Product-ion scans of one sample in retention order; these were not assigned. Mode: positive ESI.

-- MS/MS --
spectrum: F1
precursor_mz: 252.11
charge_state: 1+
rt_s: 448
mass, Abund
59.0495, 659
83.0854, 596
95.0854, 461
104.0705, 486
109.1011, 501
111.0441, 601
123.0802, 906
136.0616, 461
149.1317, 442
211.9770, 1000

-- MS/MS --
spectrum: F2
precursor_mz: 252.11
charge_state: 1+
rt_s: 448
mass, Abund
59.0494, 778
104.0704, 497
109.1015, 492
111.0439, 517
113.0595, 459
123.0802, 999
125.0961, 442
137.0960, 475
149.1324, 611
211.9772, 1000

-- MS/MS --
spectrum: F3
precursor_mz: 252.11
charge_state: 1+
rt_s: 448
mass, Abund
59.0494, 823
83.0855, 457
95.0855, 432
104.0705, 631
121.1013, 567
123.0804, 889
136.0617, 526
146.0812, 462
149.1327, 434
211.9771, 1000

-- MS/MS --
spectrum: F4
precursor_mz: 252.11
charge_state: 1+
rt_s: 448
mass, Abund
59.0494, 753
83.0854, 480
95.0854, 519
104.0705, 710
121.1014, 562
123.0804, 945
136.0619, 646
146.0808, 492
149.1325, 519
211.9769, 1000

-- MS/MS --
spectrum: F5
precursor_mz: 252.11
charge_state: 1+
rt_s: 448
mass, Abund
59.0494, 822
81.0698, 446
83.0854, 514
104.0704, 526
109.1013, 431
111.0441, 457
123.0806, 1000
136.0620, 506
146.0809, 440
211.9772, 954

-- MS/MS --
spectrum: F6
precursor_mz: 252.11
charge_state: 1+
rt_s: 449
mass, Abund
59.0494, 648
83.0855, 458
95.0856, 455
104.0706, 705
111.0440, 437
113.0598, 491
123.0805, 824
136.0619, 555
146.0812, 573
211.9769, 1000

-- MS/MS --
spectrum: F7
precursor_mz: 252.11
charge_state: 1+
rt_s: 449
mass, Abund
59.0495, 842
95.0856, 452
104.0705, 666
109.1009, 498
113.0597, 435
121.1015, 534
123.0805, 812
136.0616, 417
149.1327, 500
211.9772, 1000

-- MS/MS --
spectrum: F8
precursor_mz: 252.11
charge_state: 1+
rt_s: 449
mass, Abund
59.0494, 572
95.0858, 465
104.0705, 563
109.1013, 520
121.1010, 435
123.0802, 751
136.0616, 479
146.0809, 477
149.1328, 364
211.9772, 1000

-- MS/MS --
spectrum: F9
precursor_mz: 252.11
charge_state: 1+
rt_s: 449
mass, Abund
59.0494, 1000
95.0855, 525
104.0707, 585
121.1012, 413
123.0804, 971
136.0616, 503
147.1169, 396
177.1277, 413
193.1224, 395
211.9767, 937

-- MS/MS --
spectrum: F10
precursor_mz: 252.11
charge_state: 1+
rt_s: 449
mass, Abund
59.0494, 645
95.0857, 460
104.0707, 495
109.1012, 370
113.0596, 424
121.1016, 406
123.0804, 813
136.0617, 314
146.0813, 390
211.9769, 1000

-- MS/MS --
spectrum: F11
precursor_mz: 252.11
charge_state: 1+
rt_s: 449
mass, Abund
59.0494, 639
95.0856, 390
104.0703, 590
109.1013, 409
113.0596, 390
121.1013, 437
123.0804, 790
146.0811, 556
193.1234, 368
211.9765, 1000

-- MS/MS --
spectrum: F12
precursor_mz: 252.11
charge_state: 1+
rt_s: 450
mass, Abund
59.0493, 677
95.0854, 424
104.0707, 519
109.1009, 394
113.0597, 494
123.0418, 347
123.0801, 880
136.0618, 660
146.0807, 512
211.9771, 1000

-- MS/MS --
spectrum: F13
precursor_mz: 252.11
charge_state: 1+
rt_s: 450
mass, Abund
59.0494, 746
104.0705, 474
107.0855, 326
113.0596, 537
121.1011, 347
123.0418, 340
123.0805, 722
136.0617, 450
146.0811, 611
211.9770, 1000

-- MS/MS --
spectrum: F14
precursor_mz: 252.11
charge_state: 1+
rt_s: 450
mass, Abund
59.0493, 718
104.0706, 528
107.0854, 428
109.1011, 457
113.0597, 479
123.0806, 972
136.0618, 421
146.0809, 470
193.1223, 435
211.9770, 1000

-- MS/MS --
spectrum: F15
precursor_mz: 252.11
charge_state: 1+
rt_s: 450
mass, Abund
59.0494, 699
104.0704, 657
113.0595, 653
121.1012, 443
123.0802, 981
133.1011, 427
136.0622, 493
193.1226, 389
195.1010, 401
211.9768, 1000

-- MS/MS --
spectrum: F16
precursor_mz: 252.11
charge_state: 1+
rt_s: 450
mass, Abund
59.0494, 716
83.0854, 443
104.0705, 537
109.1012, 423
113.0596, 582
121.1011, 396
123.0805, 947
136.0622, 495
146.0811, 405
211.9767, 1000

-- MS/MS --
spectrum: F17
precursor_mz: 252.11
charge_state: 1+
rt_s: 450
mass, Abund
59.0494, 656
83.0855, 394
104.0704, 632
111.0438, 504
113.0594, 468
121.1013, 501
123.0805, 840
125.0958, 455
136.0618, 599
211.9773, 1000

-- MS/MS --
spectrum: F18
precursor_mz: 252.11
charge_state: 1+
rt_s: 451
mass, Abund
59.0494, 729
83.0853, 399
95.0853, 354
104.0704, 388
111.0441, 412
121.1009, 346
123.0803, 1000
136.0617, 523
146.0814, 480
211.9765, 845

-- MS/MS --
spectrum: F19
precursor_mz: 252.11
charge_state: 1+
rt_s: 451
mass, Abund
59.0494, 769
95.0854, 455
104.0705, 536
111.0439, 427
113.0596, 424
123.0803, 1000
125.0959, 404
136.0618, 464
146.0813, 579
211.9770, 969

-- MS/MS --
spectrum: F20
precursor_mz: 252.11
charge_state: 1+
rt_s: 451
mass, Abund
59.0494, 783
95.0856, 495
104.0704, 483
109.1012, 431
111.0441, 594
113.0597, 507
123.0804, 1000
133.1016, 483
146.0810, 688
211.9766, 950

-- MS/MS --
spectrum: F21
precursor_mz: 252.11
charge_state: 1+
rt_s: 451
mass, Abund
59.0494, 602
104.0704, 505
109.1013, 460
113.0601, 509
123.0803, 873
125.0961, 460
136.0616, 477
137.0964, 440
193.1581, 475
211.9771, 1000

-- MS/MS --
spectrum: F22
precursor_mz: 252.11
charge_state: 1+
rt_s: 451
mass, Abund
59.0493, 710
83.0854, 456
104.0707, 486
109.1012, 637
113.0595, 436
121.1010, 444
123.0804, 826
125.0961, 706
193.1225, 419
211.9770, 1000

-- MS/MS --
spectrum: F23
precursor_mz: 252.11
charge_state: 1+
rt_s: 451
mass, Abund
59.0494, 689
104.0705, 643
107.0856, 465
109.1011, 437
113.0594, 449
121.1013, 508
123.0804, 835
125.0960, 505
136.0622, 522
211.9767, 1000

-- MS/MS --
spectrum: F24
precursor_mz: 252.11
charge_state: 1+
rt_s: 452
mass, Abund
59.0493, 775
104.0707, 492
109.1011, 515
111.0441, 494
113.0595, 575
123.0803, 1000
136.0618, 496
193.1589, 505
211.9774, 834
235.1682, 521

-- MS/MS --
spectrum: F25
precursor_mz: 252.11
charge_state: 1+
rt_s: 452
mass, Abund
59.0494, 733
83.0853, 513
104.0703, 578
109.1014, 550
121.1010, 475
123.0805, 981
125.0962, 494
136.0616, 533
146.0812, 467
211.9774, 1000

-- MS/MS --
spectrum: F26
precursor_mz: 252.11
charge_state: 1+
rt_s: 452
mass, Abund
59.0494, 771
107.0855, 574
123.0804, 1000
125.0962, 935
155.1063, 680
175.1476, 626
193.1585, 868
211.9771, 966
217.1591, 680
235.1691, 624

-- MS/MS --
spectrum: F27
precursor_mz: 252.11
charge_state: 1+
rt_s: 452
mass, Abund
59.0494, 727
107.0855, 611
109.1013, 624
121.1010, 594
123.0802, 736
125.0959, 1000
193.1588, 756
211.9773, 906
217.1583, 763
235.1691, 666

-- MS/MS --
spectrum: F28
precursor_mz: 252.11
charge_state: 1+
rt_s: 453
mass, Abund
59.0494, 724
107.0857, 628
109.1011, 801
123.0804, 1000
125.0962, 761
136.0618, 752
193.1591, 848
211.9770, 955
217.1589, 794
235.1678, 627

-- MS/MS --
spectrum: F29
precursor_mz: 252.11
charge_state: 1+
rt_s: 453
mass, Abund
59.0494, 652
113.0595, 841
123.0802, 870
123.1167, 661
125.0961, 847
137.0959, 672
193.1589, 679
211.9772, 1000
217.1584, 915
235.1691, 599

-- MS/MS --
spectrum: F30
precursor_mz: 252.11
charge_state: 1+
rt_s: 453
mass, Abund
59.0494, 740
104.0704, 595
109.1012, 694
121.1012, 668
123.0804, 962
125.0962, 1000
193.1581, 601
211.9768, 973
217.1584, 945
235.1688, 750

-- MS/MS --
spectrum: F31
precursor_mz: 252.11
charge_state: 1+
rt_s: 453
mass, Abund
59.0494, 848
109.1013, 763
123.0806, 919
123.1168, 606
125.0961, 1000
137.0960, 613
175.1482, 752
193.1582, 626
211.9770, 998
217.1586, 910

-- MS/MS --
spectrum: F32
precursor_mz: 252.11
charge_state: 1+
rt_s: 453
mass, Abund
107.0854, 532
123.0802, 583
125.0960, 820
155.1068, 584
175.1476, 589
177.1273, 496
193.1585, 717
211.9764, 503
217.1587, 1000
235.1693, 612

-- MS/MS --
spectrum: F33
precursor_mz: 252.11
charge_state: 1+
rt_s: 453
mass, Abund
107.0855, 477
123.0802, 574
125.0962, 666
137.0961, 462
175.1480, 584
177.1270, 510
193.1585, 818
211.9770, 605
217.1586, 1000
235.1691, 571

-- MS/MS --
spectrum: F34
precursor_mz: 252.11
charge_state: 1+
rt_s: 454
mass, Abund
59.0493, 504
107.0855, 539
123.0804, 625
125.0963, 778
175.1479, 528
177.1276, 525
193.1585, 625
211.9769, 548
217.1586, 1000
235.1692, 601

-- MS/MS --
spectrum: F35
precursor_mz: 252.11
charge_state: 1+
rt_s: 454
mass, Abund
59.0494, 657
109.1011, 486
123.0803, 664
125.0962, 758
136.0617, 532
175.1481, 644
193.1587, 760
211.9767, 589
217.1588, 1000
235.1689, 709

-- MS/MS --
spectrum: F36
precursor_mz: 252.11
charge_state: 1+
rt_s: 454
mass, Abund
95.0855, 530
121.1011, 542
123.0802, 587
125.0962, 705
137.0959, 528
175.1478, 527
193.1585, 820
211.9768, 597
217.1590, 1000
235.1692, 633

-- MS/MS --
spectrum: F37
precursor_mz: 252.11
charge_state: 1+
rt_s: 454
mass, Abund
59.0494, 500
95.0855, 365
107.0855, 451
123.0802, 479
125.0961, 582
175.1484, 436
193.1588, 655
211.9771, 500
217.1587, 1000
235.1694, 590

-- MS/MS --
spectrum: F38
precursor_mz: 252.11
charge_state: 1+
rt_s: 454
mass, Abund
59.0494, 399
107.0856, 409
109.1012, 389
125.0961, 579
175.1480, 509
177.1275, 500
193.1586, 570
211.9768, 472
217.1586, 1000
235.1689, 622

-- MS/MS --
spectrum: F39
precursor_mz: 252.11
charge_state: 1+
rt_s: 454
mass, Abund
95.0855, 289
107.0856, 343
109.1012, 276
123.0805, 289
125.0960, 542
175.1480, 418
177.1269, 369
193.1586, 523
217.1587, 1000
235.1693, 468

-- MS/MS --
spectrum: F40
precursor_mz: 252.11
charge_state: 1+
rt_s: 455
mass, Abund
107.0855, 400
123.0804, 329
125.0961, 510
137.0961, 323
175.1481, 459
177.1273, 419
193.1588, 614
211.9770, 356
217.1586, 1000
235.1692, 487

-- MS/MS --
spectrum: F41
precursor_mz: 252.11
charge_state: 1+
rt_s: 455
mass, Abund
107.0855, 438
109.1011, 375
121.1010, 365
125.0961, 469
175.1482, 488
177.1270, 378
193.1592, 454
211.9772, 414
217.1586, 1000
235.1689, 561

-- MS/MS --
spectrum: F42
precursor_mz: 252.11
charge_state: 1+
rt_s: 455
mass, Abund
59.0494, 406
107.0853, 375
109.1011, 384
121.1013, 367
125.0960, 537
175.1482, 412
193.1586, 557
211.9772, 380
217.1586, 1000
235.1696, 455

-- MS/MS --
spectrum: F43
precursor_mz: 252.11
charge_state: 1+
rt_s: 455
mass, Abund
95.0856, 333
107.0856, 395
123.0802, 359
125.0961, 332
175.1482, 358
177.1273, 317
193.1585, 493
211.9774, 316
217.1586, 1000
235.1700, 440

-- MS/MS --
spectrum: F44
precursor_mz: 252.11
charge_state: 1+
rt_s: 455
mass, Abund
109.1011, 324
123.0801, 377
125.0961, 392
137.0960, 329
175.1476, 343
177.1276, 391
193.1588, 553
211.9772, 342
217.1586, 1000
235.1692, 614

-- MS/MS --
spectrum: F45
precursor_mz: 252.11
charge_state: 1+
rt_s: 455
mass, Abund
95.0855, 326
107.0856, 293
109.1012, 289
125.0961, 390
159.1169, 337
175.1478, 376
177.1270, 328
193.1586, 472
217.1586, 1000
235.1693, 515

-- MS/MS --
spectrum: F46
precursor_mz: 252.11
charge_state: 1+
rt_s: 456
mass, Abund
59.0494, 232
107.0854, 299
125.0961, 328
135.0805, 271
175.1482, 362
177.1271, 291
193.1593, 377
211.9771, 281
217.1587, 1000
235.1693, 468

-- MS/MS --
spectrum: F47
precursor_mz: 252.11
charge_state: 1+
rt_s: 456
mass, Abund
107.0856, 231
109.1012, 273
125.0960, 319
135.0802, 269
175.1483, 343
177.1274, 307
193.1587, 362
211.9775, 241
217.1586, 1000
235.1693, 467

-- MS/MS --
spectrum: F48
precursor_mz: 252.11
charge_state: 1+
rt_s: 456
mass, Abund
59.0494, 281
107.0854, 260
123.0803, 292
125.0961, 305
175.1478, 315
177.1273, 302
193.1585, 396
211.9774, 328
217.1586, 1000
235.1689, 378

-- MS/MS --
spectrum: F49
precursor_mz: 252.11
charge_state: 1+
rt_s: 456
mass, Abund
59.0494, 324
95.0856, 329
123.0802, 347
125.0963, 367
159.1166, 320
175.1477, 362
193.1588, 452
211.9767, 425
217.1587, 1000
235.1694, 484

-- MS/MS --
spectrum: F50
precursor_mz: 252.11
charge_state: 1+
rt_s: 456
mass, Abund
59.0494, 316
95.0856, 291
98.9841, 349
107.0856, 315
123.0802, 398
175.1476, 320
193.1584, 419
211.9776, 347
217.1585, 1000
235.1694, 465

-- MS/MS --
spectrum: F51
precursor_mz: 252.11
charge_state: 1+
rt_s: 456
mass, Abund
59.0493, 367
95.0857, 292
98.9841, 398
109.1012, 279
123.0803, 354
175.1482, 302
193.1584, 442
211.9768, 393
217.1586, 1000
235.1689, 526

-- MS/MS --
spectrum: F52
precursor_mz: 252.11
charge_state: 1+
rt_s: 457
mass, Abund
98.9841, 353
107.0855, 276
125.0961, 303
135.0804, 320
175.1480, 329
177.1272, 302
193.1585, 443
211.9771, 283
217.1586, 1000
235.1691, 474

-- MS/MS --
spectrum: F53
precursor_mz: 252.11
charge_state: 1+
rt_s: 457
mass, Abund
59.0494, 270
98.9841, 543
107.0855, 282
125.0961, 275
175.1477, 294
177.1276, 293
193.1586, 407
211.9771, 372
217.1586, 1000
235.1691, 487

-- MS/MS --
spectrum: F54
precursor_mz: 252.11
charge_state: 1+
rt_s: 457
mass, Abund
59.0494, 334
98.9841, 796
123.0803, 463
125.0961, 372
175.1477, 309
177.1272, 294
193.1586, 372
211.9770, 490
217.1586, 1000
235.1693, 449

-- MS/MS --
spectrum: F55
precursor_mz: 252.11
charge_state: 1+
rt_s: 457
mass, Abund
59.0494, 443
98.9842, 1000
123.0802, 381
135.0804, 324
175.1476, 325
177.1276, 315
193.1588, 414
211.9774, 500
217.1584, 996
235.1698, 421

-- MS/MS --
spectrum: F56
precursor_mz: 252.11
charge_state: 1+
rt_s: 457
mass, Abund
59.0494, 396
98.9841, 1000
104.0704, 306
123.0804, 371
125.0962, 305
175.1480, 344
193.1594, 357
211.9766, 495
217.1587, 764
235.1688, 427

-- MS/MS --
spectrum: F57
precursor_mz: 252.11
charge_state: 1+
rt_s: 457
mass, Abund
59.0494, 284
98.9841, 1000
107.0856, 303
123.0803, 389
125.0960, 278
146.0811, 275
193.1593, 338
211.9773, 383
217.1586, 664
235.1690, 323

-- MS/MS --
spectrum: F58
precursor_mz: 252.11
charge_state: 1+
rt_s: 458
mass, Abund
59.0494, 360
98.9841, 1000
104.0707, 227
123.0803, 293
136.0615, 293
146.0812, 237
175.1478, 227
211.9774, 298
217.1588, 605
235.1698, 319

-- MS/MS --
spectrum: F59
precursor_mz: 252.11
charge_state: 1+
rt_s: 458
mass, Abund
59.0494, 330
98.9841, 1000
107.0855, 267
109.1011, 253
113.0595, 238
123.0804, 370
193.1587, 330
211.9763, 369
217.1587, 644
235.1688, 349

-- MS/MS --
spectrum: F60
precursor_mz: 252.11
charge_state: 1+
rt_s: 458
mass, Abund
59.0493, 349
98.9842, 1000
107.0857, 284
109.1011, 247
123.0804, 348
137.0960, 290
193.1585, 263
211.9770, 373
217.1586, 556
235.1694, 290

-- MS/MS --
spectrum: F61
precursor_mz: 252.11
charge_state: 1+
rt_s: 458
mass, Abund
59.0494, 241
98.9841, 1000
104.0708, 196
109.1011, 191
123.0802, 288
136.0616, 232
146.0814, 194
175.1477, 191
211.9769, 373
217.1588, 293

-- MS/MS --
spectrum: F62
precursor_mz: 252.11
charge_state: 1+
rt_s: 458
mass, Abund
59.0493, 354
95.0857, 192
98.9841, 1000
104.0705, 236
109.1011, 230
123.0804, 333
146.0810, 209
193.1590, 206
211.9767, 308
217.1589, 426

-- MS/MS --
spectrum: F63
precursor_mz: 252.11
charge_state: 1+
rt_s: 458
mass, Abund
59.0494, 336
98.9841, 1000
104.0705, 219
109.1007, 188
113.0597, 173
123.0803, 335
123.1169, 180
125.0963, 180
211.9770, 312
217.1585, 275

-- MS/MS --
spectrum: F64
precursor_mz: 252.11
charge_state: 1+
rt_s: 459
mass, Abund
59.0494, 302
98.9841, 1000
104.0707, 200
109.1014, 211
123.0802, 384
136.0617, 205
146.0811, 202
193.1581, 209
211.9765, 310
217.1602, 220

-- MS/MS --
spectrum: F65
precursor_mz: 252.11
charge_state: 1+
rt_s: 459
mass, Abund
59.0494, 394
98.9841, 1000
107.0854, 282
109.1010, 280
113.0595, 347
123.0806, 392
136.0620, 296
211.9769, 483
217.1586, 367
235.1698, 342

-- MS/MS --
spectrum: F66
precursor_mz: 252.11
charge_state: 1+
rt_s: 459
mass, Abund
59.0494, 404
95.0856, 313
98.9842, 1000
113.0597, 305
123.0804, 547
125.0962, 311
136.0620, 376
177.1270, 297
211.9771, 528
217.1586, 424

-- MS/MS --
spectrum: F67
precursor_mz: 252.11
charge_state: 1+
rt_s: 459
mass, Abund
59.0494, 508
98.9841, 1000
104.0705, 344
109.1012, 336
113.0597, 345
123.0804, 482
123.1167, 332
137.0961, 367
211.9771, 487
217.1591, 390

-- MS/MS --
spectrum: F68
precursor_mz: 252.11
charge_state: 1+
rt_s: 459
mass, Abund
59.0494, 604
98.9842, 1000
104.0706, 435
109.1011, 366
121.1011, 344
123.0805, 501
136.0622, 376
146.0807, 366
211.9766, 563
217.1593, 386

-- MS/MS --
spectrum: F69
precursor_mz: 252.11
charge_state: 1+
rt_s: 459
mass, Abund
59.0494, 407
95.0855, 328
98.9841, 1000
104.0700, 408
109.1007, 387
123.0804, 555
136.0617, 431
137.0961, 313
146.0812, 337
211.9771, 505

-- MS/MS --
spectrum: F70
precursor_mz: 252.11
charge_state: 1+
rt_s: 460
mass, Abund
59.0494, 649
98.9842, 1000
104.0706, 385
113.0596, 445
123.0804, 750
125.0959, 406
146.0812, 376
193.1223, 415
211.9778, 674
217.1587, 425

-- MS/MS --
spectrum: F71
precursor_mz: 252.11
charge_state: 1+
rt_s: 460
mass, Abund
59.0494, 737
98.9841, 1000
104.0705, 738
109.1012, 517
113.0595, 542
123.0802, 838
136.0617, 572
146.0811, 513
211.9772, 834
217.1591, 560

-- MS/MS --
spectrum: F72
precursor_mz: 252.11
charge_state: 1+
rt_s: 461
mass, Abund
59.0495, 868
98.9840, 675
104.0704, 562
109.1011, 422
113.0596, 500
123.0803, 1000
136.0615, 596
146.0812, 549
177.1279, 449
211.9762, 852

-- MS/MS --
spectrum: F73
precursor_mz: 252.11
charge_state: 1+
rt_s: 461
mass, Abund
59.0495, 738
98.9839, 514
104.0707, 645
113.0595, 483
121.1012, 467
123.0805, 1000
146.0807, 496
195.1015, 518
211.9770, 859
217.1584, 754

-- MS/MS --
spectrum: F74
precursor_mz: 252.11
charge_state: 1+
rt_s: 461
mass, Abund
59.0494, 839
95.0857, 507
104.0706, 578
109.1012, 469
113.0595, 467
123.0804, 1000
123.1166, 460
211.9772, 766
217.1590, 627
235.1693, 443

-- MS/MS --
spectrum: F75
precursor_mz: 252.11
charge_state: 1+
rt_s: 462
mass, Abund
59.0494, 900
95.0855, 455
98.9840, 409
104.0707, 638
109.1010, 643
113.0597, 451
123.0804, 1000
136.0617, 571
146.0812, 533
211.9770, 899

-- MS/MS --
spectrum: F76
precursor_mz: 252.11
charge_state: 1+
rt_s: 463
mass, Abund
59.0494, 874
104.0704, 423
109.1014, 504
113.0597, 416
121.1012, 438
123.0805, 1000
136.0616, 418
146.0814, 498
211.9771, 798
217.1588, 478

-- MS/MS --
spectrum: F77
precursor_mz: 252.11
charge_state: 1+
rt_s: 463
mass, Abund
59.0494, 930
95.0853, 493
104.0706, 602
121.1011, 467
123.0806, 1000
136.0620, 519
146.0811, 557
193.1218, 524
195.1020, 521
211.9777, 594

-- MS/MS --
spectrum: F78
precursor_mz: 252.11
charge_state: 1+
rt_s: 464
mass, Abund
59.0493, 1000
95.0855, 646
104.0706, 602
109.1011, 662
113.0598, 547
123.0805, 920
123.1163, 512
146.0813, 561
193.1223, 518
211.9772, 690

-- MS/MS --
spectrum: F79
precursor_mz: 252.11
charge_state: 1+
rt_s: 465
mass, Abund
59.0494, 1000
104.0706, 432
109.1011, 537
113.0596, 510
123.0804, 868
123.1170, 411
136.0616, 421
137.0961, 485
146.0809, 531
211.9777, 529

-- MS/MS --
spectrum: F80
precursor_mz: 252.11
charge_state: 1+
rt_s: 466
mass, Abund
59.0494, 1000
95.0854, 644
104.0705, 600
109.1013, 598
121.1012, 585
123.0804, 903
136.0617, 553
137.0962, 700
146.0810, 592
211.9767, 769

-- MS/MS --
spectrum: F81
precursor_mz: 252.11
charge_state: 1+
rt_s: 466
mass, Abund
59.0494, 737
95.0855, 502
109.1010, 480
121.1014, 444
123.0802, 1000
123.1169, 475
136.0618, 712
137.0961, 503
146.0811, 432
211.9768, 612

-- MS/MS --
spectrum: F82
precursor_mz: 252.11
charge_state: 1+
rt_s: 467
mass, Abund
59.0494, 844
104.0706, 461
109.1012, 465
113.0596, 554
123.0802, 767
136.0617, 477
146.0812, 547
195.1013, 1000
210.0764, 464
211.9771, 548

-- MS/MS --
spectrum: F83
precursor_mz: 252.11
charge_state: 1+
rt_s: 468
mass, Abund
57.0701, 274
59.0495, 474
95.0854, 310
104.0707, 411
109.1013, 404
123.0804, 462
136.0618, 294
146.0811, 294
195.1015, 1000
211.9772, 291

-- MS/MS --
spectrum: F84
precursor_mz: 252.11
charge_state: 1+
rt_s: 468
mass, Abund
57.0702, 378
59.0494, 592
104.0707, 318
123.0804, 447
136.0617, 343
137.0959, 299
146.0808, 292
193.1218, 376
195.1016, 1000
224.0923, 289

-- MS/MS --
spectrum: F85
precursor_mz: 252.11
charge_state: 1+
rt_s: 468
mass, Abund
57.0702, 305
59.0494, 335
104.0706, 242
109.1012, 233
113.0595, 211
123.0804, 433
136.0620, 192
146.0809, 255
195.1014, 1000
224.0909, 264

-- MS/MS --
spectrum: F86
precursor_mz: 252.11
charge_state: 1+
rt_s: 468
mass, Abund
57.0702, 371
59.0495, 293
104.0705, 227
109.1010, 188
123.0803, 297
136.0617, 223
146.0813, 206
195.1015, 1000
196.1044, 184
224.0919, 272

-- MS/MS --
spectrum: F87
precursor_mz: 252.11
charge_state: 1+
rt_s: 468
mass, Abund
57.0702, 395
59.0494, 299
104.0707, 205
109.1012, 172
123.0803, 210
136.0618, 170
146.0813, 175
195.1014, 1000
196.1047, 114
224.0913, 231

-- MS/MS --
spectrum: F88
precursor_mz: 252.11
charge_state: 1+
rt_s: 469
mass, Abund
57.0702, 325
59.0494, 220
104.0706, 156
122.0809, 106
123.0803, 187
136.0614, 122
146.0814, 159
195.1015, 1000
196.1051, 233
224.0916, 231

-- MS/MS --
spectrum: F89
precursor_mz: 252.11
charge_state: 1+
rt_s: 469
mass, Abund
57.0701, 353
59.0494, 223
104.0707, 143
109.1011, 127
122.0809, 112
123.0802, 152
146.0810, 148
195.1015, 1000
196.1054, 176
224.0916, 285

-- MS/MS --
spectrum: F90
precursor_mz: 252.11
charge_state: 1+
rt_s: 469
mass, Abund
57.0702, 309
59.0494, 191
95.0856, 119
104.0706, 117
122.0810, 109
123.0801, 155
146.0814, 124
195.1015, 1000
196.1057, 154
224.0917, 209

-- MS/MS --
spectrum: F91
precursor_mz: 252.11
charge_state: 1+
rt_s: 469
mass, Abund
57.0702, 261
59.0494, 186
104.0704, 107
122.0812, 93
123.0804, 138
136.0615, 95
193.1230, 105
195.1015, 1000
196.1060, 149
224.0916, 216

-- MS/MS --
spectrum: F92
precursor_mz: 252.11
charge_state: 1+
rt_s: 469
mass, Abund
57.0702, 294
59.0495, 167
104.0706, 113
109.1008, 80
113.0599, 91
123.0803, 164
146.0810, 82
195.1015, 1000
196.1051, 157
224.0914, 205

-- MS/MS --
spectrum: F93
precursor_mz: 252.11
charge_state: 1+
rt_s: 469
mass, Abund
57.0702, 253
59.0494, 157
104.0706, 130
122.0808, 88
123.0801, 121
136.0618, 91
146.0808, 89
195.1015, 1000
196.1061, 159
224.0914, 216

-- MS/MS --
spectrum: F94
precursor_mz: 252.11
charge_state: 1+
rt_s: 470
mass, Abund
57.0702, 250
59.0495, 155
104.0704, 133
109.1012, 102
123.0805, 143
136.0616, 123
146.0809, 110
195.1015, 1000
196.1060, 172
224.0914, 252

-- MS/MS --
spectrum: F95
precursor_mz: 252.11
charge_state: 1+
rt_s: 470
mass, Abund
57.0702, 300
59.0495, 155
104.0705, 83
122.0809, 90
123.0803, 140
136.0616, 139
139.0387, 85
195.1016, 1000
196.1058, 220
224.0919, 245

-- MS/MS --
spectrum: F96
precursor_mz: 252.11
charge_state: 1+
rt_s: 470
mass, Abund
57.0701, 284
59.0495, 164
104.0708, 116
123.0804, 151
136.0615, 84
146.0810, 100
193.1225, 101
195.1014, 1000
196.1064, 176
224.0918, 223

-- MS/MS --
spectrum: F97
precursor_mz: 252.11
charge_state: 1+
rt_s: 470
mass, Abund
57.0702, 333
59.0494, 173
104.0708, 128
113.0594, 102
123.0804, 168
136.0616, 97
146.0808, 91
195.1014, 1000
196.1035, 145
224.0916, 256

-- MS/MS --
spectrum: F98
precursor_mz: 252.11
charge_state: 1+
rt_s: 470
mass, Abund
57.0702, 266
59.0494, 208
95.0855, 105
104.0706, 123
123.0803, 157
123.1167, 93
136.0616, 94
195.1016, 1000
196.1045, 151
224.0915, 161

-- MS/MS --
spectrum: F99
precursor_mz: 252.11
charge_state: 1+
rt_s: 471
mass, Abund
57.0702, 321
59.0494, 216
95.0852, 114
104.0705, 147
123.0803, 171
136.0618, 116
146.0808, 172
195.1015, 1000
196.1068, 150
224.0912, 217

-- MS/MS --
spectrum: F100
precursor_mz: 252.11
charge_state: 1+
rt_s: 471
mass, Abund
57.0702, 286
59.0494, 233
95.0853, 112
109.1008, 115
123.0807, 238
136.0615, 192
146.0808, 133
195.1015, 1000
196.1067, 172
224.0922, 286

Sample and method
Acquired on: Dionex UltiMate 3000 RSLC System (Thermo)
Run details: run type: standard; material: deoxyadenosine
Title: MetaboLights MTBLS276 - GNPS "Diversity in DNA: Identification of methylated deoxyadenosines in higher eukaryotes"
